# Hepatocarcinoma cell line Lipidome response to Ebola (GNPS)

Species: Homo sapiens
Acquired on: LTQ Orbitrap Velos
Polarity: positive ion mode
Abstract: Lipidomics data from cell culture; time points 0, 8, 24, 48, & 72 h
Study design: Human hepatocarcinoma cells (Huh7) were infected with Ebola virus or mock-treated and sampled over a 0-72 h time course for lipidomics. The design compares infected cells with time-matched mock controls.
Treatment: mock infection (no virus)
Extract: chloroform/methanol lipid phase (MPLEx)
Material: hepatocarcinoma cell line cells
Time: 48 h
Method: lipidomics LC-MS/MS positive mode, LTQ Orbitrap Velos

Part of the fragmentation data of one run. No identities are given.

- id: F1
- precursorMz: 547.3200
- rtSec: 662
Mass;intensity
237.2844;24
417.2697;23
459.3680;12
485.4058;9
487.4181;20
489.2649;16
503.3672;8
512.4514;9
529.3295;100
530.4425;36

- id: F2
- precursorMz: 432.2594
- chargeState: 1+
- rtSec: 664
Mass;intensity
312.3416;25
313.2905;46
345.1782;11
373.3089;16
375.2727;13
397.3580;15
398.2857;12
414.4583;15
415.3192;100
416.2289;57

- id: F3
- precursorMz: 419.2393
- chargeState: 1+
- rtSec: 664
Mass;intensity
331.2150;15
359.1915;21
361.0683;13
363.1964;28
373.2510;13
375.3683;11
383.4500;11
400.3977;11
401.3207;100
402.2745;26

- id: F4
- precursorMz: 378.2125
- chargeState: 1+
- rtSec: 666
Mass;intensity
97.0362;30
99.1199;50
101.0242;37
111.1182;24
115.0560;51
123.1276;30
141.0732;30
157.0274;40
360.3133;100
361.2170;59

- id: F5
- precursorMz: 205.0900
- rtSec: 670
Mass;intensity
109.0964;14
133.0395;8
144.9969;13
147.0832;16
149.1297;100
158.9928;6
161.1233;17
163.2123;37
164.0750;5
187.2144;76

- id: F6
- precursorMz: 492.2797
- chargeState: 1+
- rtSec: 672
Mass;intensity
123.1300;26
141.1182;16
157.0672;21
171.1107;16
362.2819;51
432.3232;30
457.2470;25
473.4599;64
474.4366;100
475.2806;66

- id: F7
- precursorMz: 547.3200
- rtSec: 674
Mass;intensity
237.2410;7
311.2287;11
417.2238;18
459.4163;10
487.2946;20
489.2968;17
503.3518;7
528.6324;23
529.4451;100
530.4006;40

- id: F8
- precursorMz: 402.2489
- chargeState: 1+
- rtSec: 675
Mass;intensity
270.9858;13
283.2782;62
284.2570;12
329.1740;35
343.0790;18
345.1304;22
367.0569;14
384.3430;14
385.3035;100
386.2195;31

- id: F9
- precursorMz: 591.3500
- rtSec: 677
Mass;intensity
291.3155;8
461.3691;31
503.3463;14
517.3070;9
531.3154;33
533.4033;23
555.4566;9
572.6240;17
573.5302;100
574.4813;54

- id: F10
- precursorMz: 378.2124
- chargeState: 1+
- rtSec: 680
Mass;intensity
97.1332;42
101.1336;31
113.1260;45
115.1565;45
123.1321;29
157.2002;33
248.2498;52
332.1097;29
360.2971;100
361.2584;84

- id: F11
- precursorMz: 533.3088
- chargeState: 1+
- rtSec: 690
Mass;intensity
403.2164;20
445.3724;12
473.3223;26
475.4247;13
489.2650;12
498.3794;13
514.6624;18
515.4464;100
516.4090;32
524.8662;27

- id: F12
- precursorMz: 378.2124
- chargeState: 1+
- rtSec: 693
Mass;intensity
97.1334;37
99.0670;57
111.1449;45
115.1453;43
141.0351;38
248.2374;46
318.0927;23
359.4457;36
360.3571;100
361.2299;54
